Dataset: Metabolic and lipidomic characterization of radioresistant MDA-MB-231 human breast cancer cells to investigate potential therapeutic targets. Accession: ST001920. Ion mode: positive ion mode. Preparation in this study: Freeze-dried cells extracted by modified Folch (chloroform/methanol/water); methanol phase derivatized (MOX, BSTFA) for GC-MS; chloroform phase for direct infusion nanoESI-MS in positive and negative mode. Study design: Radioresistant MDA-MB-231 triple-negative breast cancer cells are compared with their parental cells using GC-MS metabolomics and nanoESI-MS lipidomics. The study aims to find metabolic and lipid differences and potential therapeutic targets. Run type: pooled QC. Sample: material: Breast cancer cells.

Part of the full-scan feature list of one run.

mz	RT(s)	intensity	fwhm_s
563.1	1	3.4e4	3
720.4	1	3.3e4	0
1009.8	1	3.0e4	4
608.2	1	2.7e4	5
814.6	1	2.6e4	3
802.1	1	6.8e4	7
801.8	1	5.2e4	8
733.5	1	3.9e4	3
818.1	1	3.5e4	2
734.5	1	3.1e4	2
592.6	1	2.6e4	5
1010.8	1	9.3e4	2
758.1	1	3.1e4	2
762.2	1	3.0e4	7
817.0	1	3.0e4	8
774.7	1	2.6e4	1
1011.2	1	1.5e5	3
802.8	1	8.1e4	2
819.4	1	4.1e4	2
1010.1	1	3.2e4	3
786.5	1	1.1e5	7
760.5	1	1.1e5	8
1012.2	1	1.1e5	8
803.1	1	8.1e4	4
800.4	1	5.4e4	5
784.5	1	2.9e4	5
895.4	1	2.7e4	4
1011.3	2	1.4e5	8
786.8	2	1.3e5	3
818.9	2	6.0e4	8
732.5	2	5.6e4	8
1010.4	2	4.6e4	4
720.3	2	3.7e4	3
896.0	2	2.8e4	2
759.4	2	2.6e4	6
506.6	2	1.2e5	8
800.0	2	2.9e4	6
787.0	2	1.1e5	8
818.8	2	6.2e4	3
820.2	2	3.6e4	2
785.2	2	3.0e4	8
895.5	2	2.5e4	8
787.5	2	7.3e4	2
802.5	2	6.4e4	1
761.4	2	6.3e4	3
804.1	2	5.6e4	2
1009.2	2	4.1e4	4
758.5	2	3.9e4	2
1014.4	2	3.3e4	2
782.6	2	3.2e4	3
578.9	2	2.9e4	2
810.5	2	2.5e4	5
785.8	2	4.3e4	4
611.0	2	3.4e4	4
1009.0	2	3.4e4	3
816.5	2	2.9e4	2
578.3	2	2.6e4	6
801.7	2	4.9e4	2
804.6	2	3.1e4	3
508.7	2	2.8e4	7
818.5	2	4.1e4	3
788.5	2	4.5e4	0
610.6	3	3.7e4	4
732.8	3	3.5e4	1
608.4	3	3.0e4	7
720.4	3	3.7e4	4
746.4	3	2.6e4	4
784.3	3	2.8e4	4
610.0	3	2.7e4	8
802.5	3	5.8e4	3
786.1	3	5.2e4	1
1012.9	3	4.4e4	4
563.3	3	3.2e4	1
801.0	3	6.1e4	7
563.1	3	3.4e4	5
758.6	4	3.9e4	6
788.7	4	5.4e4	4
804.2	4	4.2e4	2
610.8	4	3.3e4	5
1010.7	5	6.5e4	3
786.1	5	5.9e4	2
594.9	5	3.6e4	7
594.4	5	3.3e4	6
820.1	5	3.1e4	4
803.3	5	6.6e4	2
758.3	5	3.5e4	4
594.1	5	3.0e4	5
734.5	5	3.1e4	6
761.4	5	4.9e4	4
507.6	5	4.1e4	3
784.6	5	3.0e4	4
609.0	5	2.8e4	2
577.4	5	2.6e4	5
1013.3	6	5.2e4	4
820.2	6	3.6e4	5
758.8	6	3.3e4	6
578.8	6	3.0e4	5
762.5	6	2.6e4	4
733.5	6	2.5e4	4
787.1	6	1.0e5	3
1009.4	6	3.4e4	3
817.4	6	2.7e4	4
720.4	6	3.8e4	4
734.9	6	2.4e4	1
563.2	6	3.6e4	5
610.2	6	2.6e4	8
1036.4	6	2.5e4	2
1012.6	6	6.8e4	3
788.4	6	6.6e4	3
802.0	6	4.4e4	3
732.6	6	5.0e4	3
507.7	6	4.0e4	3
746.6	6	3.0e4	3
815.1	6	2.8e4	8
801.3	6	6.3e4	8
800.2	6	3.9e4	1
532.2	6	2.8e4	4
592.8	6	2.7e4	7
720.5	7	3.3e4	3
788.1	7	6.5e4	6
818.9	7	5.4e4	3
788.8	7	5.0e4	8
563.4	7	2.8e4	3
1011.0	7	1.0e5	1
817.1	7	2.7e4	4
818.3	7	3.7e4	4
595.2	7	3.0e4	4
787.5	7	8.6e4	6
802.9	7	7.6e4	3
802.3	7	5.1e4	3
609.1	7	2.7e4	1
803.5	7	6.6e4	2
784.8	7	3.3e4	8
532.4	7	2.7e4	3
506.7	7	1.1e5	2
803.2	7	6.6e4	3
819.3	7	5.6e4	3
1012.6	7	7.3e4	2
761.5	7	5.9e4	3
1010.6	7	4.4e4	2
611.1	7	3.7e4	7
819.9	7	3.5e4	2
761.1	10	6.1e4	13
507.6	10	3.6e4	13
507.2	10	3.3e4	13
508.4	10	2.9e4	13
784.0	11	4.8e4	17
788.2	11	4.5e4	13
789.9	11	3.1e4	17
788.8	11	3.1e4	12
786.1	11	2.8e4	12
811.8	11	2.5e4	12
809.8	11	2.5e4	12
787.9	47	2.6e4	5
1013.3	49	4.2e4	2
1012.6	49	4.1e4	1
790.0	49	2.9e4	2
805.0	49	2.8e4	3
789.4	49	2.7e4	2
790.8	49	2.7e4	2
789.0	49	2.7e4	5
806.1	49	2.6e4	2
804.7	49	2.5e4	2
1011.6	50	2.9e4	5
787.5	50	2.7e4	6
506.6	50	2.5e4	1
1013.0	52	3.3e4	2
1014.4	52	3.0e4	2
790.6	52	2.9e4	2
789.7	52	2.8e4	2
790.2	52	2.8e4	3
806.0	52	2.7e4	2
791.1	52	2.7e4	3
806.5	52	2.6e4	2
805.5	52	2.5e4	2
789.2	52	2.5e4	2
507.0	52	2.5e4	2
1011.8	55	1.6e5	3
507.3	55	1.4e5	3
787.7	55	1.2e5	3
761.1	55	9.3e4	5
819.7	55	6.1e4	4
801.7	55	5.7e4	4
733.0	55	5.1e4	4
804.4	55	5.1e4	6
1009.8	55	3.6e4	3
759.1	55	3.0e4	4
896.3	55	2.7e4	3
783.0	55	2.5e4	3
585.9	55	2.5e4	3
1014.2	58	4.8e4	3
804.8	58	3.4e4	5
805.3	58	3.3e4	6
805.7	58	3.2e4	3
806.2	58	3.2e4	3
1014.7	58	2.6e4	4
594.8	58	3.7e4	4
611.1	58	3.1e4	5
610.8	58	2.8e4	3
594.0	58	2.6e4	2
819.3	59	3.3e4	1
563.3	59	2.4e4	3
506.6	59	1.0e5	2
760.5	59	8.3e4	2
786.7	59	6.9e4	3
732.5	59	5.0e4	2
818.8	59	3.1e4	1
758.6	59	3.1e4	2
784.8	59	2.7e4	2
820.2	59	2.5e4	3
1011.1	59	1.1e5	2
1013.2	59	4.5e4	2
1013.0	59	4.3e4	1
800.9	59	4.1e4	3
1009.3	59	3.0e4	3
787.2	59	6.7e4	2
786.4	59	6.2e4	3
803.4	59	5.4e4	2
1013.5	59	4.5e4	2
1010.0	59	2.9e4	1
818.5	60	3.1e4	3
1011.5	60	1.0e5	2
803.1	60	5.7e4	3
787.6	60	5.6e4	2
819.0	60	4.6e4	2
761.6	60	3.8e4	3
1010.4	60	3.8e4	2
788.2	60	3.7e4	3
800.5	60	3.3e4	2
800.2	60	2.8e4	6
817.7	60	2.6e4	6
786.8	60	7.6e4	2
802.7	60	5.5e4	3
801.1	60	4.4e4	2
802.3	60	4.1e4	2
802.1	60	4.1e4	2
732.6	60	3.6e4	2
507.6	60	3.5e4	2
801.3	60	3.6e4	3
819.3	60	3.4e4	1
506.6	61	5.4e4	1
1012.6	61	4.6e4	2
803.3	61	3.0e4	1
1012.0	62	6.8e4	2
761.4	62	4.6e4	1
818.8	62	4.0e4	2
732.5	62	3.9e4	1
802.4	63	5.0e4	2
507.6	63	4.3e4	3
507.4	63	3.7e4	1
758.3	63	2.6e4	2
761.1	63	4.9e4	1
720.3	63	3.0e4	1
1013.3	63	3.5e4	2
594.6	63	3.3e4	4
801.0	63	4.4e4	1
594.2	63	2.4e4	3
610.5	63	2.4e4	3
787.3	63	8.5e4	3
816.4	63	2.5e4	4
1012.9	63	3.8e4	3
818.3	63	3.3e4	4
562.9	63	2.8e4	4
746.4	63	2.5e4	2
1010.3	63	3.5e4	3
610.1	63	3.1e4	5
506.6	64	9.5e4	4
784.6	64	2.7e4	5
1011.5	64	8.4e4	0
595.2	64	3.3e4	3
608.9	64	2.7e4	4
819.6	64	3.2e4	2
819.8	64	3.0e4	6
733.4	64	2.4e4	3
1010.8	64	6.2e4	1
800.7	64	5.5e4	8
761.1	64	3.6e4	2
800.2	64	3.0e4	5
594.3	64	2.7e4	1
760.5	64	1.0e5	11
802.6	64	6.2e4	13
818.4	64	3.7e4	5
578.3	64	2.6e4	6
786.7	64	9.4e4	4
786.5	65	8.1e4	5
720.4	65	3.5e4	3
758.4	65	3.3e4	12
818.9	65	4.6e4	2
1010.8	65	6.2e4	2
800.4	65	4.6e4	5
803.8	65	5.2e4	4
732.5	65	4.4e4	3
1013.3	66	3.9e4	5
507.6	66	4.0e4	2
1010.2	66	3.4e4	9
804.4	66	3.4e4	5
1011.5	66	8.4e4	3
579.1	66	2.7e4	3
762.3	66	2.6e4	6
760.0	66	3.9e4	1
786.0	67	4.4e4	5
563.1	67	3.2e4	7
610.7	67	2.7e4	6
1009.1	67	2.6e4	3
1012.0	67	5.3e4	3
761.7	67	4.0e4	2
578.6	67	2.8e4	10
608.5	67	2.6e4	11
746.5	67	2.6e4	6
786.5	67	8.7e4	3
1010.8	67	5.5e4	1
1014.1	67	2.5e4	6
758.2	67	2.5e4	3
786.1	67	4.0e4	1
609.0	67	2.6e4	7
786.9	68	8.6e4	1
789.6	68	2.9e4	8
1012.9	68	4.1e4	5
720.4	68	3.5e4	4
761.9	68	3.0e4	2
610.5	69	3.1e4	13
760.1	69	6.2e4	1
787.6	69	7.4e4	8
818.7	69	4.4e4	6
594.4	69	2.7e4	4
506.7	70	9.5e4	2
790.1	70	2.9e4	3
817.9	70	2.7e4	14
610.0	70	2.7e4	14
576.6	70	2.6e4	11
1010.7	70	5.4e4	1
768.4	70	2.7e4	9
592.6	70	2.7e4	1
578.1	70	2.4e4	13
788.6	70	4.7e4	8
758.6	70	3.4e4	13
594.6	70	3.1e4	12
611.0	70	3.0e4	9
800.9	70	6.2e4	13
784.8	70	3.5e4	5
563.1	70	3.4e4	4
720.7	70	2.7e4	1
800.2	70	3.3e4	4
804.8	70	2.7e4	7
784.6	70	3.2e4	11
734.5	70	2.6e4	5
1011.2	70	1.0e5	10
1011.6	70	9.4e4	2
1011.9	71	7.7e4	4
818.3	71	3.3e4	7
578.6	71	3.2e4	8
609.0	71	2.7e4	8
817.5	71	2.5e4	5
802.2	71	5.5e4	11
761.2	71	4.4e4	6
720.3	71	3.2e4	3
532.1	71	2.6e4	4
775.0	71	2.5e4	5
785.3	71	3.8e4	12
594.8	71	3.2e4	6
819.0	71	5.3e4	14
733.4	71	2.8e4	4
787.0	71	1.0e5	11
720.5	71	4.0e4	3
802.8	71	7.7e4	15
803.5	71	6.4e4	3
611.1	71	3.2e4	6
784.2	71	2.5e4	6
818.0	71	3.1e4	2
1009.2	71	3.1e4	5
799.2	71	2.5e4	4
746.5	71	2.8e4	3
703.5	71	2.6e4	6
1035.6	71	2.5e4	2
1010.4	72	4.0e4	5
785.5	72	3.4e4	5
746.5	72	2.9e4	3
1012.2	72	8.7e4	7
782.4	72	2.9e4	5
786.9	72	1.0e5	2
1012.8	72	6.7e4	2
732.5	72	5.4e4	13
785.6	72	3.3e4	13
1008.9	72	2.5e4	5
1010.7	72	6.8e4	3
761.5	72	5.5e4	13
820.1	72	3.7e4	4
608.9	72	3.1e4	8
734.5	72	3.1e4	5
759.3	72	3.6e4	4
761.5	72	5.9e4	12
563.2	72	3.7e4	4
816.7	72	2.8e4	8
592.9	72	2.8e4	14
1011.3	72	1.2e5	3
802.0	72	4.5e4	11
804.4	73	4.8e4	4
789.1	73	3.5e4	5
594.8	73	3.2e4	2
759.0	73	2.8e4	3
